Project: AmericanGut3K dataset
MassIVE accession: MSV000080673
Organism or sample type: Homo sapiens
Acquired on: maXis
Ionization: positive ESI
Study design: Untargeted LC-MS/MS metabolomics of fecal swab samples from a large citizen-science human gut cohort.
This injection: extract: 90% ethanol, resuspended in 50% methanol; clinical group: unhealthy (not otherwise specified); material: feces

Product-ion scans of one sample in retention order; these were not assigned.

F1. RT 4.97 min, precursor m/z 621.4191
DOMINANT (>60%): [621.416]
MAJOR (25-60%): [540.005]
MINOR (5-25%): [558.013; 477.991; 475.991; 455.987; 415.974; 413.978; 393.973; 351.957; 349.967; 331.954; 289.943; 287.947; 269.938; 267.938; 247.934; 246.923; 245.938; 243.941; 227.925; 212.916]

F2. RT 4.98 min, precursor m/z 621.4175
DOMINANT (>60%): [621.420]
MAJOR (25-60%): [540.004; 477.988; 393.969]
MINOR (5-25%): [558.015; 475.991; 455.989; 415.974; 413.977; 351.961; 331.953; 289.940; 287.945; 274.932; 269.937; 267.943; 248.916; 247.934; 246.922; 245.936; 243.942; 228.908]

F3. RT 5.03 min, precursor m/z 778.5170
DOMINANT (>60%): [171.138]
MAJOR (25-60%): [778.526]
MINOR (5-25%): [761.490; 177.087; 172.140; 89.058]
TRACE (<5%): [774.364; 713.892; 682.423; 676.877; 478.214; 457.296; 337.201; 329.166; 323.243; 303.216; 303.116; 215.167; 192.003; 175.095; 168.084; 133.087]

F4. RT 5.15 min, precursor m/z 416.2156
DOMINANT (>60%): [119.085]
MINOR (5-25%): [281.135; 135.080; 120.088]
TRACE (<5%): [416.214; 129.051; 111.045; 107.088; 81.035]

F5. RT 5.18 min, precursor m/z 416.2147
DOMINANT (>60%): [119.086]
MINOR (5-25%): [135.081; 120.088]
TRACE (<5%): [409.163; 281.141; 129.055; 115.055; 107.083]

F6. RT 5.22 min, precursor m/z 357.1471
DOMINANT (>60%): [357.146]
MINOR (5-25%): [355.245; 354.297; 339.272; 333.187; 332.191; 331.293; 327.132; 255.181; 214.108; 191.184; 107.086]
TRACE (<5%): [345.011; 320.203; 302.214]

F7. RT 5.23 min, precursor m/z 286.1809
DOMINANT (>60%): [286.182]
MINOR (5-25%): [229.105; 226.127; 199.136; 198.089; 195.092; 188.068; 184.072; 174.052; 172.913; 172.074; 160.074; 158.059; 145.050; 134.992; 98.985]

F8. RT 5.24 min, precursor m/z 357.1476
DOMINANT (>60%): [357.146]
MINOR (5-25%): [355.246; 323.239; 315.184; 273.128; 234.203; 228.071; 184.996; 179.147; 175.017; 173.137; 159.078; 158.990; 121.100; 91.052]

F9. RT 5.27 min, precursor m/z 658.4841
DOMINANT (>60%): [175.130; 117.090]
MAJOR (25-60%): [291.213; 233.173]
MINOR (5-25%): [655.399; 655.343; 655.276; 595.267; 525.281; 483.350; 407.293; 351.263; 349.258; 343.128; 324.017; 306.202; 276.049; 217.164; 177.139; 149.023; 109.097; 83.085]

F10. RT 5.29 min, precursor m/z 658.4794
DOMINANT (>60%): [175.131; 117.090]
MAJOR (25-60%): [233.172]
MINOR (5-25%): [658.480; 656.284; 655.319; 634.855; 535.269; 425.313; 407.300; 367.275; 357.146; 349.259; 291.211; 255.992; 234.174; 197.188; 176.138; 159.140; 123.080; 118.094; 81.070]

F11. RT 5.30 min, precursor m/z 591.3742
DOMINANT (>60%): [591.374]
MINOR (5-25%): [589.353; 589.310; 581.321; 515.288; 487.359; 470.763; 427.737; 421.230; 332.305; 322.164; 295.059; 283.207; 261.138; 243.142; 233.111; 219.007; 139.151; 136.920; 131.081; 117.092; 89.060]

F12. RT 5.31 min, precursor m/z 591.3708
DOMINANT (>60%): [591.372]
MINOR (5-25%): [567.137; 548.124; 547.359; 545.373; 545.350; 297.185; 241.160; 170.091; 119.087; 89.060; 77.991]
TRACE (<5%): [547.409; 546.383; 479.235; 426.233; 389.215; 354.860; 274.221; 181.039; 121.101; 119.056]

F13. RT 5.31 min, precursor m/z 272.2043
DOMINANT (>60%): [272.200]
MINOR (5-25%): [255.252; 254.250; 195.112; 174.803; 172.073; 159.070; 88.073; 85.101; 82.978]

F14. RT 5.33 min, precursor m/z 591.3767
DOMINANT (>60%): [591.376]
MINOR (5-25%): [589.357; 576.325; 575.004; 560.758; 553.983; 545.393; 545.372; 503.323; 479.991; 475.238; 340.181; 339.259; 336.222; 245.012; 225.029; 213.111; 198.103; 196.252; 189.162; 188.112]
TRACE (<5%): [121.069]

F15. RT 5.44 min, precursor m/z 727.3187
DOMINANT (>60%): [727.322; 725.340]
MAJOR (25-60%): [665.299]
MINOR (5-25%): [724.324; 711.093; 703.301; 668.298; 667.303; 666.298; 607.247; 547.250; 546.305; 427.207; 395.314; 383.329; 372.152; 285.180; 241.158; 225.261; 225.167; 181.103; 134.105]

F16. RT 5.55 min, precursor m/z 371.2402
DOMINANT (>60%): [371.240]
MINOR (5-25%): [369.243; 121.064]
TRACE (<5%): [368.106; 356.240; 351.231; 333.217; 316.280; 269.190; 243.174; 235.169; 199.146; 185.098; 173.092; 161.094; 147.081; 135.118; 135.082; 133.104; 122.069; 111.082; 109.068]

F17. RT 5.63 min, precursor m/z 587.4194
DOMINANT (>60%): [199.169]
MINOR (5-25%): [587.420; 584.276; 569.389; 200.172; 89.059]
TRACE (<5%): [585.280; 570.396; 133.086]

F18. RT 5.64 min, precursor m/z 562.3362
DOMINANT (>60%): [562.328]
MAJOR (25-60%): [201.165]
MINOR (5-25%): [559.371; 515.327; 503.315; 501.275; 489.233; 439.271; 407.190; 363.165; 342.198; 341.088; 261.175; 231.087; 202.164; 200.132; 183.072; 173.131; 145.100; 89.056]
TRACE (<5%): [545.013; 138.097]

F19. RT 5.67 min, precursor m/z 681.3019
DOMINANT (>60%): [679.425]
MAJOR (25-60%): [681.307]
MINOR (5-25%): [654.888; 621.297; 539.281; 538.510; 501.241; 221.149; 133.087]
TRACE (<5%): [679.301; 678.424; 677.242; 623.341; 621.652; 617.299; 399.218; 393.049; 311.208; 274.281; 243.137; 231.121; 168.103]

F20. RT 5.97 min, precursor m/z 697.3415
DOMINANT (>60%): [697.346; 695.362]
MAJOR (25-60%): [635.341; 211.148]
MINOR (5-25%): [694.555; 694.365; 685.948; 638.331; 637.325; 624.416; 576.299; 575.318; 552.550; 517.306; 515.297; 308.302; 253.192; 144.077; 135.116; 101.058; 89.061; 80.949]

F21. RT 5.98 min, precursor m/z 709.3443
DOMINANT (>60%): [709.345]
MINOR (5-25%): [707.452; 707.375; 651.348; 649.330; 649.226; 590.316; 589.285; 537.930; 530.279; 498.054; 470.266; 469.254; 452.949; 409.229; 408.264; 337.227; 329.240; 257.186; 186.119; 177.114; 133.082]

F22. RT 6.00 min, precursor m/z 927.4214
DOMINANT (>60%): [927.418; 925.440]
MINOR (5-25%): [925.548; 885.330; 868.395; 867.419; 866.419; 826.561; 825.563; 807.401; 803.894; 745.364; 687.377; 687.335; 686.353; 609.800; 565.323; 538.339; 425.278; 326.723; 300.044; 262.172]

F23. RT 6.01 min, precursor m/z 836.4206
DOMINANT (>60%): [781.356; 779.366; 759.395; 737.497; 421.238; 279.206; 129.069]
MAJOR (25-60%): [834.038; 780.428; 760.403; 747.379; 601.306; 539.305; 520.301; 339.238; 255.181; 223.150; 190.999; 185.130; 155.087; 133.101; 89.060]

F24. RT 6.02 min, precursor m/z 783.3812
DOMINANT (>60%): [783.379; 781.395]
MAJOR (25-60%): [721.380; 663.333]
MINOR (5-25%): [780.391; 725.357; 723.368; 723.327; 714.440; 662.353; 601.318; 574.768; 423.256; 362.350; 351.080; 317.256; 244.178; 211.149; 199.150; 173.129; 157.098; 133.098]

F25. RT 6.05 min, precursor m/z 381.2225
DOMINANT (>60%): [381.228]
MINOR (5-25%): [379.248; 379.213; 360.227; 359.219; 341.668; 341.218; 332.991; 322.199; 321.198; 321.116; 319.225; 314.903; 283.101; 261.195; 255.104; 185.027; 177.089; 149.134; 140.109; 91.054; 77.005]

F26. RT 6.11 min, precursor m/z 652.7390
DOMINANT (>60%): [652.733; 651.078; 650.749; 333.209; 133.088]
MAJOR (25-60%): [647.065; 646.720; 645.404; 451.228; 407.210; 335.258; 254.145; 247.205; 243.152; 177.112; 166.089; 144.078; 124.079; 121.070; 102.068; 89.060; 85.104]

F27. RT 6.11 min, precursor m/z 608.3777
DOMINANT (>60%): [133.086; 89.059]
MAJOR (25-60%): [407.199; 232.133; 177.111]
MINOR (5-25%): [606.721; 603.030; 602.703; 601.376; 601.041; 549.315; 489.284; 429.260; 377.252; 291.229; 254.140; 247.208; 199.124; 188.102; 166.094; 147.080; 124.082]

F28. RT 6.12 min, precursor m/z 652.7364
DOMINANT (>60%): [652.728; 177.112; 133.087; 89.059]
MAJOR (25-60%): [651.086; 650.747; 355.228; 247.205; 221.136; 121.064]
MINOR (5-25%): [645.084; 643.748; 451.233; 407.208; 291.227; 254.145; 227.130; 210.116; 188.097; 166.091; 147.080; 85.102]

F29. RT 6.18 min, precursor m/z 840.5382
DOMINANT (>60%): [840.539]
MINOR (5-25%): [838.510; 838.004; 837.503]
TRACE (<5%): [839.007; 837.021; 836.581; 639.351; 247.211; 228.206; 227.200; 133.082; 89.059]

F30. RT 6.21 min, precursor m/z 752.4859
DOMINANT (>60%): [752.486]
MINOR (5-25%): [750.452; 749.947; 749.450]
TRACE (<5%): [750.958; 551.300; 228.202; 227.200; 177.111; 133.086]
